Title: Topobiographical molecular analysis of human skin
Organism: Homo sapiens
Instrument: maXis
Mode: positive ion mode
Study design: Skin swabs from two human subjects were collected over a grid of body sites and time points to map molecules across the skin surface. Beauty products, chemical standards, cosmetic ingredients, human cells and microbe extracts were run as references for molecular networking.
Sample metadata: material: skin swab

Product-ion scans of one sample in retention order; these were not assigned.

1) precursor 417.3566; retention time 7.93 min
moz: [414.432, 403.320, 400.328, 399.325, 382.318, 381.317, 363.313, 354.325, 353.321, 343.268, 287.200, 273.258, 265.203, 259.243, 219.138, 193.125, 187.147, 159.117, 149.134, 145.101, 119.086, 107.083]
abundance: [89, 86, 263, 1000, 306, 487, 89, 188, 602, 115, 92, 105, 95, 92, 158, 115, 105, 204, 151, 194, 102, 135]

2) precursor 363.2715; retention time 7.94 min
moz: [361.244, 265.142, 247.131, 243.094, 210.091, 199.137, 190.903, 182.096, 168.046, 166.085, 164.076, 163.072, 155.179, 151.098, 151.029, 150.028, 149.023, 121.027, 106.037, 105.032]
abundance: [108, 93, 98, 217, 113, 82, 113, 119, 103, 103, 186, 170, 98, 222, 119, 273, 1000, 88, 191, 150]

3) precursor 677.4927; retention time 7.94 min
moz: [675.497, 675.442, 640.435, 639.441, 545.424, 499.380, 470.358, 365.133, 337.106, 324.179, 233.170, 227.202, 227.137, 223.045, 204.086, 195.068, 192.067, 143.042, 136.079, 135.118, 135.079, 126.068]
abundance: [1000, 321, 358, 531, 259, 272, 284, 889, 482, 259, 482, 259, 284, 259, 247, 259, 272, 272, 284, 309, 259, 247]

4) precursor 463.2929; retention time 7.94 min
moz: [461.365, 457.367, 454.336, 448.250, 408.378, 403.176, 385.324, 384.320, 383.311, 362.331, 271.262, 239.155, 223.084, 185.137, 173.156, 149.028, 146.978, 133.101, 117.090, 111.043, 109.104, 109.062]
abundance: [69, 48, 50, 50, 48, 60, 100, 316, 1000, 48, 55, 50, 53, 48, 53, 84, 50, 55, 45, 55, 53, 50]

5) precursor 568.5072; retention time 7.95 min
moz: [553.458, 552.457, 551.452, 507.427, 357.335, 328.207, 327.201, 313.310, 309.191, 283.178, 269.283, 265.164, 225.258, 221.139, 177.112, 133.086]
abundance: [66, 378, 1000, 41, 94, 51, 200, 91, 33, 40, 32, 46, 31, 83, 113, 100]

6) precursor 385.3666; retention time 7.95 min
moz: [383.325, 368.338, 367.335, 325.289, 287.129, 274.231, 219.216, 215.176, 193.197, 191.142, 179.178, 173.131, 171.116, 161.132, 159.116, 157.097, 145.100, 143.084, 131.085, 119.083, 118.087, 105.069]
abundance: [208, 411, 1000, 165, 123, 220, 208, 140, 136, 208, 114, 233, 174, 153, 259, 165, 254, 161, 127, 144, 203, 191]

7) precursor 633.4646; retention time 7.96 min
moz: [631.472, 630.774, 630.440, 438.321, 355.781, 355.276, 353.745, 335.215, 305.871, 298.290, 298.173, 283.262, 266.253, 243.141, 227.132, 223.176, 221.140, 199.122, 193.046, 155.097, 145.018, 117.090]
abundance: [1000, 395, 324, 282, 352, 282, 366, 521, 437, 380, 338, 282, 352, 310, 282, 282, 338, 395, 282, 282, 395, 296]

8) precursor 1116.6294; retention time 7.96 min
moz: [999.486, 945.443, 800.398, 799.382, 778.409, 745.340, 601.310, 600.283, 599.284, 578.305, 545.235, 383.208, 378.200, 377.197, 255.157, 201.111, 183.101, 178.095, 177.091, 123.043, 111.044, 105.034]
abundance: [182, 69, 45, 134, 46, 159, 45, 43, 154, 47, 105, 70, 127, 514, 73, 176, 73, 127, 1000, 67, 41, 223]

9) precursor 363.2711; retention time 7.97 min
moz: [333.209, 323.250, 255.210, 243.098, 221.066, 207.208, 180.089, 179.093, 171.109, 171.038, 167.031, 164.079, 163.076, 150.027, 149.023, 131.004, 121.026, 107.035, 106.038, 105.070, 105.032, 103.023]
abundance: [50, 50, 69, 77, 48, 50, 55, 50, 62, 50, 77, 172, 127, 84, 1000, 62, 48, 48, 65, 53, 50, 53]

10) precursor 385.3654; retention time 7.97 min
moz: [383.326, 369.344, 368.338, 367.335, 231.175, 213.167, 192.155, 189.165, 178.131, 177.127, 163.109, 161.133, 149.134, 147.115, 144.091, 131.084, 123.081, 119.086, 118.087, 107.082, 95.098, 91.055]
abundance: [247, 123, 484, 1000, 147, 118, 142, 156, 109, 303, 180, 156, 109, 171, 223, 171, 123, 171, 337, 104, 104, 123]

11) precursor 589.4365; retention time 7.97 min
moz: [587.437, 556.397, 511.511, 510.428, 499.373, 406.251, 389.258, 355.275, 349.175, 343.312, 283.148, 280.835, 261.901, 231.116, 227.123, 211.130, 207.005, 178.115, 177.111, 175.127, 149.061, 92.025]
abundance: [487, 461, 513, 743, 539, 641, 564, 539, 513, 564, 666, 539, 769, 487, 1000, 564, 590, 948, 513, 564, 718, 590]

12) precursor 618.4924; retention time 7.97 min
moz: [616.416, 612.729, 610.413, 538.287, 424.316, 399.319, 391.228, 355.797, 345.160, 309.194, 302.217, 281.251, 215.135, 203.139, 183.060, 159.119, 157.101, 145.104, 141.070, 133.081, 111.121, 111.077]
abundance: [590, 539, 590, 667, 692, 1000, 923, 744, 615, 539, 590, 539, 641, 615, 641, 590, 564, 539, 564, 590, 539, 564]

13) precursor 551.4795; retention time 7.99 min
moz: [548.897, 528.978, 508.424, 507.435, 506.344, 488.862, 471.364, 357.340, 328.201, 327.201, 315.285, 313.306, 302.186, 283.174, 225.257, 221.136, 179.122, 177.111, 134.089, 133.086, 117.093, 109.064]
abundance: [162, 169, 216, 311, 162, 162, 318, 216, 263, 372, 162, 716, 176, 216, 216, 257, 155, 439, 230, 1000, 142, 149]

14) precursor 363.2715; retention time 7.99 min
moz: [341.198, 314.192, 298.905, 276.196, 247.129, 243.094, 210.988, 167.028, 165.085, 164.073, 163.079, 151.028, 149.022, 127.106, 106.036, 105.033, 95.086]
abundance: [78, 106, 88, 106, 83, 74, 88, 134, 101, 221, 318, 92, 1000, 88, 184, 203, 101]

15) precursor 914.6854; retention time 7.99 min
moz: [912.617, 898.626, 897.625, 571.398, 523.268, 312.299, 311.294, 297.093, 271.217, 259.090, 243.138, 227.200, 225.185, 205.041, 177.092, 175.148, 171.137, 168.059, 134.103, 111.083, 109.101, 105.035]
abundance: [175, 208, 157, 72, 90, 331, 1000, 69, 75, 72, 69, 247, 75, 78, 63, 63, 84, 63, 63, 84, 63, 63]

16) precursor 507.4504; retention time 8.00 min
moz: [463.400, 429.347, 428.341, 427.339, 406.357, 405.363, 357.339, 337.244, 313.308, 284.180, 283.175, 239.154, 225.257, 221.139, 195.122, 177.113, 169.195, 161.116, 141.164, 133.086]
abundance: [79, 48, 297, 1000, 54, 35, 64, 38, 60, 39, 153, 66, 44, 70, 47, 157, 32, 30, 46, 211]

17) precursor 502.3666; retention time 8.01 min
moz: [502.360, 423.383, 422.383, 407.366, 406.360, 405.357, 299.294, 195.124, 141.115, 133.083]
abundance: [101, 71, 84, 104, 233, 1000, 37, 186, 35, 61]

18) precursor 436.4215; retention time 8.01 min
moz: [421.375, 420.376, 419.371, 319.262, 313.312, 276.276, 269.282, 225.255, 197.128, 196.124, 195.157, 195.123, 178.107, 177.113, 174.139, 157.109, 151.098, 134.089, 133.084, 127.146, 111.122, 105.075]
abundance: [61, 412, 1000, 36, 66, 36, 34, 80, 38, 83, 47, 321, 33, 92, 34, 42, 52, 50, 116, 53, 39, 33]

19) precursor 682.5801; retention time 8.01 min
moz: [680.456, 679.454, 668.519, 667.529, 666.520, 665.520, 616.702, 603.443, 564.433, 483.383, 416.253, 415.254, 384.357, 383.347, 365.132, 339.328, 337.103, 309.192, 227.200, 209.138, 177.113, 133.085]
abundance: [72, 72, 69, 72, 403, 1000, 75, 136, 69, 75, 69, 175, 83, 103, 117, 89, 150, 128, 97, 92, 178, 250]

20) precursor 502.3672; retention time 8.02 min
moz: [502.360, 423.390, 422.384, 407.363, 406.360, 405.357, 195.122]
abundance: [52, 39, 69, 54, 284, 1000, 151]

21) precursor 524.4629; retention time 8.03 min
moz: [524.455, 522.384, 522.218, 521.214, 509.434, 508.426, 507.425, 491.378, 463.392, 444.317, 443.307, 357.337, 313.308, 283.174, 239.141, 229.144, 225.256, 177.114, 155.176, 133.085, 117.087, 96.091]
abundance: [439, 86, 215, 155, 95, 508, 1000, 64, 80, 73, 224, 104, 208, 293, 78, 78, 100, 200, 69, 313, 78, 58]

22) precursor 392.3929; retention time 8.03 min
moz: [377.343, 376.352, 375.346, 313.313, 251.173, 251.048, 241.195, 225.257, 184.216, 177.087, 169.196, 152.099, 151.096, 145.018, 133.086, 119.086, 118.078, 107.084, 100.120]
abundance: [43, 90, 1000, 98, 31, 40, 32, 32, 39, 36, 61, 67, 806, 31, 241, 51, 32, 32, 42]

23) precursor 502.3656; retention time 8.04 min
moz: [423.386, 422.385, 407.365, 406.361, 405.357, 299.298, 195.122, 177.111, 133.085]
abundance: [33, 79, 60, 270, 1000, 32, 112, 46, 31]

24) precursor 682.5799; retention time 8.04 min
moz: [680.507, 680.429, 679.432, 672.966, 666.516, 665.519, 641.389, 603.444, 415.251, 383.352, 369.222, 365.137, 345.249, 339.326, 239.180, 227.159, 217.143, 158.092, 133.085, 125.134, 123.123, 111.079]
abundance: [296, 145, 226, 157, 723, 1000, 145, 151, 170, 145, 189, 151, 145, 289, 145, 138, 145, 138, 277, 151, 170, 157]

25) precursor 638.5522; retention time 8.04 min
moz: [636.946, 636.394, 635.890, 623.509, 622.495, 621.492, 383.351, 371.227, 340.328, 339.326, 259.164, 249.260, 234.182, 227.200, 221.136, 202.055, 177.112, 147.121, 141.120, 133.085, 117.092, 105.069]
abundance: [79, 62, 50, 85, 510, 1000, 129, 125, 46, 105, 56, 46, 65, 67, 87, 54, 218, 46, 52, 214, 71, 50]

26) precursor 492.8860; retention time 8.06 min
moz: [490.887, 490.380, 485.847, 484.851, 484.350, 482.871, 482.374, 481.871, 301.713, 301.215, 289.233, 272.197, 269.719, 243.175, 231.194, 214.154, 185.132, 175.131, 173.155, 122.064, 117.092, 115.111]
abundance: [378, 283, 169, 516, 653, 244, 445, 1000, 130, 244, 154, 236, 173, 205, 165, 185, 126, 134, 209, 130, 197, 366]

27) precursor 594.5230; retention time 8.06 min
moz: [579.469, 578.469, 577.467, 529.280, 516.395, 515.388, 411.364, 411.215, 383.346, 339.326, 328.204, 327.199, 309.197, 287.208, 283.175, 265.167, 239.146, 194.119, 177.109, 133.086, 119.096, 117.093]
abundance: [107, 310, 1000, 47, 54, 55, 66, 48, 68, 93, 57, 206, 64, 45, 63, 52, 45, 52, 77, 145, 52, 70]

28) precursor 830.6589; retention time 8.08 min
moz: [828.600, 826.524, 822.548, 814.595, 813.589, 735.525, 657.404, 604.876, 551.303, 531.418, 503.293, 397.326, 313.298, 312.298, 311.295, 298.908, 228.195, 228.149, 227.198, 173.128, 171.137, 91.053]
abundance: [43, 39, 34, 90, 101, 55, 32, 37, 32, 32, 32, 39, 33, 268, 1000, 32, 33, 34, 117, 34, 36, 34]

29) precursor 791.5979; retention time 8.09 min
moz: [789.642, 789.559, 789.536, 789.476, 788.977, 788.560, 788.472, 787.609, 547.301, 460.327, 459.325, 405.270, 313.308, 312.299, 311.296, 309.281, 309.204, 227.200, 183.216, 144.081, 133.088, 117.091]
abundance: [181, 138, 126, 122, 126, 177, 126, 110, 106, 284, 1000, 118, 102, 193, 205, 146, 102, 236, 110, 126, 110, 146]

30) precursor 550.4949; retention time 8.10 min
moz: [535.443, 534.446, 533.440, 527.988, 472.370, 471.363, 467.416, 450.383, 449.384, 428.380, 383.351, 340.327, 331.245, 284.180, 283.176, 257.172, 221.137, 177.111, 167.180, 153.162, 133.085, 111.115]
abundance: [107, 280, 1000, 32, 174, 322, 59, 93, 41, 39, 86, 38, 31, 46, 213, 35, 62, 108, 43, 46, 146, 49]

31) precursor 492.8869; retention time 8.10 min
moz: [490.886, 490.389, 485.352, 484.851, 484.349, 483.880, 483.383, 482.874, 482.372, 481.874, 347.281, 289.238, 272.196, 269.720, 251.186, 243.177, 233.176, 231.197, 214.156, 173.153, 117.091, 115.112]
abundance: [167, 288, 158, 411, 634, 103, 144, 249, 564, 1000, 139, 187, 246, 160, 110, 251, 228, 221, 176, 639, 96, 361]

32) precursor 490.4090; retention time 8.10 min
moz: [485.348, 484.850, 484.349, 482.877, 482.373, 481.872, 405.317, 327.765, 301.722, 298.741, 272.697, 272.196, 269.719, 243.175, 241.203, 233.177, 231.196, 214.155, 174.149, 173.153, 117.091, 115.112]
abundance: [166, 431, 519, 173, 768, 1000, 149, 102, 128, 154, 126, 197, 163, 213, 145, 208, 116, 292, 116, 555, 135, 182]

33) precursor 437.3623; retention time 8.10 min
moz: [419.373, 329.215, 263.182, 257.205, 213.132, 199.122, 195.122, 182.109, 173.135, 173.096, 165.128, 163.149, 159.076, 152.106, 145.049, 137.134, 135.079, 134.110, 133.101, 131.084, 121.102, 117.072]
abundance: [1000, 284, 333, 259, 592, 284, 309, 271, 790, 271, 296, 259, 259, 321, 247, 296, 259, 271, 370, 259, 284, 259]

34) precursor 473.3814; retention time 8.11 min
moz: [471.365, 455.334, 451.316, 407.301, 367.269, 309.276, 309.225, 297.288, 296.295, 291.216, 233.175, 231.180, 175.132, 175.013, 173.155, 162.098, 137.106, 121.030, 117.091, 115.112, 105.073, 97.101]
abundance: [1000, 93, 93, 142, 97, 101, 109, 89, 121, 158, 461, 109, 376, 158, 401, 85, 85, 97, 542, 166, 93, 85]

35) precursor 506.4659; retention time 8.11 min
moz: [500.683, 491.420, 490.415, 489.415, 428.347, 427.335, 339.328, 333.191, 330.236, 276.160, 253.175, 243.141, 240.153, 239.149, 232.133, 221.142, 202.128, 177.112, 134.085, 133.085, 125.132, 123.123]
abundance: [45, 84, 403, 1000, 52, 105, 56, 59, 42, 40, 40, 47, 65, 236, 72, 59, 40, 136, 49, 162, 70, 47]

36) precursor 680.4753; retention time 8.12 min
moz: [678.484, 677.417, 666.521, 665.513, 665.439, 641.470, 603.442, 598.491, 402.224, 377.228, 366.141, 365.137, 337.105, 234.142, 228.137, 212.087, 211.097, 189.108, 188.100, 141.113, 135.116, 135.081]
abundance: [314, 465, 302, 326, 314, 360, 523, 291, 454, 267, 547, 802, 1000, 279, 314, 256, 279, 279, 256, 302, 291, 267]

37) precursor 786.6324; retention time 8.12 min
moz: [784.610, 784.564, 783.587, 783.511, 783.194, 770.579, 769.560, 765.496, 692.496, 691.492, 597.369, 549.429, 547.417, 509.277, 327.158, 313.309, 312.296, 311.295, 275.209, 227.199, 227.129, 108.086]
abundance: [90, 108, 71, 81, 99, 90, 118, 71, 81, 90, 71, 71, 71, 99, 77, 105, 263, 1000, 68, 164, 99, 81]

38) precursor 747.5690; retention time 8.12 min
moz: [746.044, 745.539, 745.476, 745.435, 744.558, 743.570, 648.481, 647.476, 471.366, 419.222, 399.241, 331.172, 313.299, 312.299, 311.297, 231.194, 227.128, 173.153, 133.087, 125.095, 120.078, 117.091]
abundance: [304, 366, 313, 348, 831, 491, 277, 384, 295, 286, 322, 366, 455, 357, 1000, 339, 402, 357, 509, 322, 268, 464]

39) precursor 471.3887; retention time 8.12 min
moz: [469.355, 468.378, 431.376, 367.270, 310.313, 233.173, 220.012, 189.097, 175.131, 173.151, 163.147, 151.090, 142.169, 141.090, 124.124, 123.044, 120.080, 119.086, 117.091, 115.109, 111.117, 108.086]
abundance: [462, 985, 369, 323, 354, 385, 323, 369, 569, 785, 308, 385, 369, 308, 477, 385, 338, 338, 1000, 354, 415, 400]

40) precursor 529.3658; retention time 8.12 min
moz: [527.384, 451.394, 450.384, 449.384, 405.352, 343.314, 299.293, 283.155, 255.263, 245.182, 243.169, 240.149, 239.149, 238.157, 222.141, 221.144, 211.133, 177.119, 171.119, 153.164, 133.085, 124.990]
abundance: [76, 194, 435, 1000, 79, 100, 71, 74, 100, 74, 71, 144, 285, 74, 71, 118, 79, 68, 68, 68, 118, 71]

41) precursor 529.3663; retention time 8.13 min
moz: [529.373, 527.395, 526.507, 451.382, 450.384, 449.384, 409.347, 357.363, 348.029, 313.284, 239.150, 232.006, 226.255, 221.133, 183.141, 177.114, 151.112, 141.161, 133.089, 124.990, 108.090, 107.068]
abundance: [75, 231, 57, 88, 407, 1000, 62, 67, 57, 65, 627, 67, 54, 60, 60, 86, 67, 54, 67, 119, 54, 60]

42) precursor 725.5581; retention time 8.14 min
moz: [723.526, 722.595, 722.323, 721.320, 718.013, 717.521, 648.477, 413.294, 365.136, 337.106, 328.212, 312.305, 311.293, 267.182, 177.111, 155.098, 144.073, 141.092, 133.086, 131.078, 124.080, 102.067]
abundance: [239, 265, 1000, 427, 231, 350, 239, 222, 838, 222, 214, 291, 461, 222, 350, 239, 214, 214, 658, 222, 239, 214]

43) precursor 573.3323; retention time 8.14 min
moz: [571.411, 570.404, 540.513, 521.429, 510.495, 495.437, 494.439, 493.354, 469.346, 425.353, 425.311, 320.970, 264.174, 257.241, 239.091, 237.069, 235.163, 211.095, 177.116, 177.090, 169.125, 142.939]
abundance: [653, 387, 320, 293, 307, 347, 894, 400, 1000, 373, 347, 293, 333, 307, 320, 307, 347, 320, 333, 293, 320, 760]

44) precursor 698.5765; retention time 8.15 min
moz: [696.994, 696.545, 695.502, 695.000, 684.522, 683.516, 682.518, 681.510, 664.442, 634.435, 603.445, 580.037, 473.133, 365.204, 337.109, 312.299, 311.294, 309.272, 233.172, 221.142, 177.120, 133.087]
abundance: [61, 56, 56, 105, 56, 61, 78, 291, 60, 51, 71, 55, 90, 55, 101, 282, 1000, 50, 60, 61, 63, 81]

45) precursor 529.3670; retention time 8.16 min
moz: [527.388, 504.463, 471.985, 451.394, 450.386, 449.384, 373.269, 355.291, 341.302, 299.293, 273.171, 267.839, 255.161, 240.152, 239.147, 213.113, 192.103, 177.108, 133.087, 127.151, 109.104, 109.033]
abundance: [93, 86, 93, 168, 282, 1000, 93, 86, 110, 113, 137, 93, 137, 120, 467, 113, 82, 141, 220, 82, 107, 86]

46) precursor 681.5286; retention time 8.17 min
moz: [679.436, 678.464, 673.986, 673.482, 672.985, 665.459, 603.445, 549.340, 515.387, 427.229, 366.137, 365.135, 338.106, 337.108, 311.297, 309.277, 286.884, 221.134, 184.133, 177.112, 133.086, 117.090]
abundance: [621, 361, 277, 302, 789, 311, 512, 328, 269, 252, 260, 982, 907, 286, 260, 260, 252, 554, 336, 680, 1000, 336]

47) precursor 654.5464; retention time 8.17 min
moz: [652.452, 651.438, 639.499, 638.490, 637.490, 602.028, 516.393, 515.397, 469.357, 441.317, 399.340, 337.101, 333.768, 312.298, 311.294, 288.196, 265.164, 227.199, 123.024, 107.083, 101.061, 97.068]
abundance: [124, 64, 67, 165, 215, 42, 83, 60, 52, 52, 39, 72, 44, 254, 1000, 41, 42, 59, 46, 42, 41, 39]

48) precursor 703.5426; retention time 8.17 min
moz: [701.563, 701.463, 700.509, 699.980, 695.003, 694.137, 604.440, 603.441, 546.850, 495.373, 483.365, 386.216, 383.242, 366.143, 365.134, 338.102, 311.295, 266.159, 227.127, 177.112, 133.086, 115.077]
abundance: [394, 1000, 592, 774, 507, 394, 479, 620, 380, 437, 422, 380, 408, 479, 1000, 493, 662, 422, 479, 648, 578, 563]

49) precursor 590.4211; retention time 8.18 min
moz: [515.388, 512.438, 511.440, 510.437, 494.414, 493.410, 415.263, 408.370, 400.232, 399.239, 381.231, 377.208, 365.238, 355.231, 331.875, 298.125, 227.124, 219.211, 177.115, 133.091, 130.075, 124.991]
abundance: [135, 56, 251, 1000, 186, 565, 56, 60, 77, 107, 79, 53, 72, 51, 56, 49, 51, 49, 63, 79, 60, 81]

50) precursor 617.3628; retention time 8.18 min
moz: [615.446, 614.990, 587.998, 581.410, 539.471, 538.465, 513.375, 498.383, 453.349, 425.331, 398.368, 322.250, 295.710, 278.255, 267.152, 243.001, 241.078, 162.105, 142.933, 137.069, 119.052, 105.033]
abundance: [1000, 200, 208, 192, 283, 433, 208, 233, 258, 325, 183, 192, 192, 183, 233, 183, 183, 192, 225, 200, 233, 217]

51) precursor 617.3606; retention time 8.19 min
moz: [615.444, 614.492, 614.440, 572.420, 539.478, 538.463, 514.390, 513.378, 498.376, 497.376, 469.343, 453.361, 449.317, 405.290, 326.766, 254.150, 243.119, 209.075, 199.132, 195.064, 142.937, 133.088]
abundance: [1000, 118, 127, 186, 182, 245, 127, 195, 168, 400, 173, 345, 236, 118, 114, 118, 141, 191, 114, 118, 255, 150]

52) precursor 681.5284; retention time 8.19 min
moz: [679.442, 678.490, 678.327, 676.385, 671.641, 664.432, 640.448, 604.445, 603.747, 603.444, 453.358, 365.138, 337.108, 223.173, 177.114, 175.132, 155.105, 146.093, 139.080, 133.085, 124.080, 102.064]
abundance: [919, 232, 343, 253, 243, 374, 283, 303, 232, 707, 232, 1000, 525, 253, 717, 232, 323, 283, 263, 697, 263, 394]

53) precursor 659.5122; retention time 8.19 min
moz: [657.493, 657.396, 656.408, 655.514, 653.441, 651.477, 650.973, 631.268, 629.581, 616.934, 489.359, 265.162, 221.142, 183.208, 177.111, 177.089, 166.089, 134.092, 133.086, 131.074, 105.036, 102.071]
abundance: [216, 222, 189, 140, 146, 476, 643, 146, 162, 195, 140, 205, 400, 135, 611, 157, 157, 227, 1000, 265, 168, 140]

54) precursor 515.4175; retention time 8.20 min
moz: [513.254, 507.360, 499.402, 498.381, 496.404, 383.328, 381.301, 377.197, 339.285, 337.746, 323.740, 321.166, 293.216, 231.198, 229.135, 205.121, 178.096, 177.092, 170.971, 169.091, 139.038, 105.034]
abundance: [175, 182, 168, 153, 314, 175, 153, 336, 168, 168, 175, 153, 197, 175, 161, 168, 299, 1000, 161, 161, 161, 730]

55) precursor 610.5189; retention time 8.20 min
moz: [607.379, 595.469, 594.467, 593.461, 577.383, 553.903, 532.365, 531.369, 377.193, 355.321, 349.785, 312.298, 311.295, 279.232, 251.137, 250.179, 203.178, 197.150, 177.106, 159.084, 135.084, 133.086]
abundance: [32, 36, 148, 247, 33, 33, 100, 170, 49, 32, 40, 276, 1000, 38, 30, 38, 34, 30, 56, 32, 34, 81]

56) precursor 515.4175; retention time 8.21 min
moz: [513.278, 512.392, 499.241, 497.384, 495.414, 477.308, 398.681, 383.289, 377.196, 339.246, 328.252, 327.252, 231.189, 215.127, 214.157, 182.109, 181.156, 178.092, 177.091, 173.154, 167.953, 105.033]
abundance: [93, 183, 103, 100, 96, 123, 83, 110, 233, 93, 90, 106, 80, 183, 80, 83, 80, 123, 1000, 116, 93, 206]

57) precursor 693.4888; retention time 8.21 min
moz: [691.510, 691.438, 691.358, 689.512, 655.469, 654.466, 615.301, 484.366, 483.371, 398.228, 365.138, 309.280, 233.172, 228.125, 227.128, 211.093, 209.082, 186.121, 175.132, 171.100, 117.090, 97.100]
abundance: [77, 1000, 77, 90, 166, 105, 74, 205, 128, 151, 92, 82, 123, 102, 130, 141, 77, 77, 87, 100, 97, 102]

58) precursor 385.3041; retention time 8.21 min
moz: [383.345, 383.318, 382.360, 365.318, 347.329, 340.202, 283.209, 281.060, 246.129, 245.126, 237.213, 229.050, 227.111, 117.073]
abundance: [267, 1000, 187, 267, 280, 253, 253, 280, 253, 680, 267, 253, 280, 280]

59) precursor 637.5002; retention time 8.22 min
moz: [635.412, 635.306, 634.304, 631.436, 629.457, 628.953, 561.426, 560.423, 559.418, 556.470, 555.467, 554.464, 537.441, 516.393, 515.392, 133.087]
abundance: [89, 134, 103, 31, 47, 54, 44, 250, 1000, 52, 52, 159, 37, 33, 177, 79]

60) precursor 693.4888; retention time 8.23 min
moz: [691.437, 655.473, 654.468, 505.348, 485.376, 484.374, 448.296, 417.242, 416.232, 415.230, 399.228, 398.223, 397.226, 228.136, 227.129, 211.093, 209.076, 175.133, 171.107, 125.095, 100.087, 97.102]
abundance: [1000, 170, 189, 119, 176, 200, 97, 97, 184, 224, 254, 222, 105, 184, 357, 200, 114, 89, 141, 343, 100, 111]

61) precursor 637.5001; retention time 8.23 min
moz: [635.411, 628.960, 560.421, 559.419, 555.464, 554.461, 537.436, 515.391, 133.086]
abundance: [40, 51, 290, 1000, 87, 196, 33, 50, 80]

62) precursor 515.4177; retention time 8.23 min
moz: [499.233, 483.387, 377.191, 322.203, 315.155, 313.268, 299.190, 273.221, 265.164, 233.174, 232.178, 231.196, 215.129, 205.198, 177.091, 175.130, 173.154, 141.116, 117.090, 106.031, 105.033, 101.097]
abundance: [126, 116, 217, 116, 121, 111, 157, 106, 116, 192, 116, 126, 147, 116, 1000, 116, 217, 116, 106, 111, 369, 116]

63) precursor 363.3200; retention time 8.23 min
moz: [243.104, 223.146, 199.059, 164.080, 163.074, 149.025, 141.164, 140.986, 137.136, 133.106, 106.040, 105.032]
abundance: [163, 214, 296, 490, 1000, 204, 357, 204, 214, 235, 214, 449]
